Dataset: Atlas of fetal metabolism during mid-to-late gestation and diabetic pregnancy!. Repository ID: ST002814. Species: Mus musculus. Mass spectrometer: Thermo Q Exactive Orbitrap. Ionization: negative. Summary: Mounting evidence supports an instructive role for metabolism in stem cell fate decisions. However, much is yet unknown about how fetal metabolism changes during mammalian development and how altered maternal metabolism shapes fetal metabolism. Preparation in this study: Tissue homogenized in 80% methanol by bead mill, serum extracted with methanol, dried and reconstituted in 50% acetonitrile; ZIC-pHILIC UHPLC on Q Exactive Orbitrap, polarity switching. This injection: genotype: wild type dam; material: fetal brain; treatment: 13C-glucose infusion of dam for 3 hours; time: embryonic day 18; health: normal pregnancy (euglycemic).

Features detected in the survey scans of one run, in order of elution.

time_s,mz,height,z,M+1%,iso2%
627,271.9231,3.5e4,-,-,-
627,79.9552,3.1e4,-,-,-
627,134.9140,2.9e4,-,-,-
627,336.8660,2.8e4,-,-,-
627,175.9352,2.6e4,-,-,-
627,285.9612,2.6e4,-,-,-
627,298.0346,2.3e4,-,-,-
627,339.0243,2.3e4,-,-,-
627,330.8899,2.0e4,-,-,-
627,218.9423,2.0e4,-,-,-
627,180.9408,2.0e4,-,-,-
627,272.9905,1.9e4,-,-,-
627,314.8839,1.8e4,-,-,-
627,254.8640,1.6e4,-,-,-
627,259.9592,1.5e4,-,-,-
627,320.0163,1.2e4,-,-,-
627,120.9359,1.1e4,-,-,-
631,216.9166,1.2e5,-,-,-
631,182.9364,7.9e4,-,-,-
631,96.9480,7.8e4,-,-,-
631,96.9692,5.8e4,-,-,-
631,238.8990,4.0e4,-,-,-
631,176.9306,3.6e4,-,-,-
631,254.9889,3.2e4,-,-,-
631,96.9328,2.8e4,-,-,-
631,224.9041,2.3e4,-,-,-
631,136.9506,2.1e4,-,-,-
631,260.8714,2.0e4,-,-,-
631,330.0277,1.8e4,-,-,-
631,192.9079,1.8e4,-,-,-
631,260.8810,1.5e4,-,-,-
631,174.9065,1.5e4,-,-,-
631,232.8909,1.3e4,-,-,-
634,275.0156,5.3e4,-,-,-
634,336.0138,4.1e4,-,-,-
634,539.9796,3.8e4,-,-,-
634,184.9506,2.2e4,-,-,-
634,273.0001,2.1e4,-,-,-
634,276.0189,1.8e4,-,-,-
634,230.9619,1.4e4,-,-,-
634,277.0222,1.4e4,-,-,-
634,625.1819,1.2e4,-,-,-
638,290.9918,3.6e4,-,-,-
638,289.9885,3.4e4,-,-,-
638,602.9017,2.9e4,-,-,-
638,220.5028,2.6e4,-,-,-
638,237.0897,1.6e4,-,-,-
638,465.9790,1.2e4,-,-,-
638,96.9782,1.1e4,-,-,-
641,402.9920,1.2e5,1,11,-
641,190.9867,7.5e4,-,-,-
641,463.9964,6.0e4,-,-,-
641,252.9581,4.3e4,-,-,-
641,192.9933,3.4e4,-,-,-
641,191.9903,3.3e4,-,-,-
641,520.9027,3.2e4,-,-,-
641,493.9423,3.1e4,-,-,-
641,463.9813,3.0e4,-,-,-
641,362.0482,2.3e4,-,-,-
641,290.9655,2.3e4,-,-,-
641,191.0000,1.9e4,-,-,-
641,194.0568,1.9e4,-,-,-
641,473.4700,1.7e4,-,-,-
641,323.0263,1.6e4,-,-,-
641,240.9751,1.6e4,-,-,-
641,180.5197,1.5e4,-,-,-
641,392.9007,1.0e4,-,-,-
641,625.9313,1.0e4,-,-,-
644,130.0207,1.9e5,-,-,-
644,294.9913,1.7e5,-,-,-
644,176.0174,1.4e5,-,-,-
644,113.0135,1.4e5,-,-,-
644,230.9978,1.2e5,-,-,-
644,212.9872,1.2e5,-,-,-
644,87.0068,1.1e5,-,-,-
644,296.9980,8.0e4,-,-,-
644,372.9679,6.6e4,1,37,-
644,295.9948,6.5e4,-,-,-
644,526.9063,5.5e4,1,25,-
644,293.9953,5.1e4,1,24,24
644,114.0169,5.1e4,-,-,-
644,232.0013,4.9e4,-,-,-
644,177.0209,4.6e4,-,-,-
644,233.0047,4.4e4,-,-,-
644,606.0720,4.0e4,-,-,-
644,214.0030,3.8e4,-,-,-
644,88.0101,3.6e4,-,-,-
644,86.0309,3.1e4,-,-,-
644,610.0859,3.0e4,-,-,-
644,624.8841,2.8e4,-,-,-
644,217.0135,2.6e4,-,-,-
644,374.9747,2.5e4,-,-,-
644,184.9507,2.4e4,-,-,-
644,310.9654,2.3e4,-,-,-
644,522.9370,2.2e4,-,-,-
644,234.0078,2.0e4,-,-,-
644,265.4656,1.9e4,-,-,-
644,246.9753,1.8e4,-,-,-
644,371.9717,1.7e4,-,-,-
644,215.9974,1.5e4,-,-,-
644,542.8858,1.4e4,-,-,-
644,163.0594,1.1e4,-,-,-
648,190.9899,1.4e5,-,-,-
648,604.0656,1.1e5,1,50,-
648,191.0458,1.1e5,-,-,-
648,366.0238,1.0e5,1,21,-
648,212.9997,8.5e4,-,-,-
648,191.0269,8.2e4,1,20,-
648,182.9338,8.0e4,-,-,-
648,191.0251,6.1e4,-,-,-
648,192.9960,6.0e4,-,-,-
648,191.9931,5.8e4,-,-,-
648,214.9940,5.1e4,-,-,-
648,213.9911,4.1e4,-,-,-
648,607.0755,4.0e4,1,48,-
648,193.0336,3.9e4,-,-,-
648,215.0068,3.8e4,-,-,-
648,191.0296,3.7e4,-,-,-
648,234.9819,3.1e4,-,-,-
648,298.0013,3.1e4,-,-,-
648,252.9799,3.0e4,-,-,-
648,310.9762,3.0e4,-,-,-
648,192.0284,3.0e4,-,-,-
648,300.9482,2.8e4,-,-,-
648,190.9943,2.2e4,-,-,-
648,182.5076,2.1e4,-,-,-
648,191.0034,1.9e4,-,-,-
648,232.9956,1.6e4,-,-,-
648,126.9867,1.6e4,-,-,-
648,235.9852,1.5e4,-,-,-
648,194.0370,1.4e4,-,-,-
648,236.9882,1.3e4,-,-,-
648,158.9229,1.3e4,-,-,-
648,332.9463,1.3e4,-,-,-
648,332.9582,1.3e4,-,-,-
648,253.9830,1.2e4,-,-,-
648,228.9737,1.2e4,-,-,-
648,311.9800,1.1e4,-,-,-
648,193.0070,1.1e4,-,-,-
648,148.0314,1.1e4,-,-,-
651,78.9573,1.2e5,-,-,-
651,262.0550,9.5e4,-,-,-
651,182.9706,6.1e4,-,-,-
651,193.0529,4.8e4,-,-,-
651,192.0495,4.6e4,-,-,-
651,86.0229,1.3e4,-,-,-
651,485.9793,1.1e4,-,-,-
651,134.9235,1.0e4,-,-,-
651,192.9873,1.0e4,-,-,-
655,191.0488,8.4e4,-,-,-
655,404.1282,5.0e4,-,-,-
655,190.9818,2.4e4,-,-,-
655,244.0445,2.1e4,-,-,-
655,191.0369,1.7e4,-,-,-
655,296.1707,1.2e4,-,-,-
655,164.0695,1.1e4,-,-,-
658,175.0228,1.0e5,-,-,-
658,341.9963,9.8e4,-,-,-
658,205.0333,9.7e4,-,-,-
658,345.0064,7.7e4,-,-,-
658,342.9996,3.9e4,-,-,-
658,344.0029,2.4e4,-,-,-
658,361.9716,1.5e4,-,-,-
658,362.9749,1.4e4,-,-,-
658,170.4937,1.3e4,-,-,-
658,169.4906,1.3e4,-,-,-
658,259.9690,1.3e4,-,-,-
658,220.8979,1.2e4,-,-,-
658,201.9842,1.1e4,-,-,-
662,251.4679,1.4e5,2,17,-
662,249.1433,8.5e4,-,-,-
662,118.9496,7.9e4,-,-,-
662,503.9414,7.6e4,-,-,-
662,128.0698,5.4e4,-,-,-
662,525.0156,5.0e4,-,-,-
662,187.1432,2.8e4,-,-,-
662,260.4733,2.7e4,-,-,-
662,264.9735,2.6e4,-,-,-
662,525.9228,1.8e4,-,-,-
662,252.4668,1.8e4,-,-,-
662,458.9452,1.7e4,-,-,-
662,521.9533,1.2e4,-,-,-
662,366.9882,1.1e4,-,-,-
662,171.9987,1.1e4,-,-,-
662,398.9528,1.0e4,-,-,-
662,166.0757,1.0e4,-,-,-
665,304.0766,2.2e5,1,10,-
665,189.1228,3.3e4,-,-,-
665,338.0463,2.3e4,-,-,-
665,503.9562,1.6e4,-,-,-
665,198.9158,1.4e4,-,-,-
665,300.4559,1.4e4,-,-,-
665,363.9785,1.3e4,-,-,-
669,462.0637,1.5e5,1,48,-
669,304.0589,1.2e5,-,-,-
669,230.5279,9.8e4,2,38,-
669,370.0180,5.4e4,-,-,-
669,464.0701,4.8e4,1,37,-
669,248.0216,4.4e4,-,-,-
669,484.0459,3.2e4,-,-,-
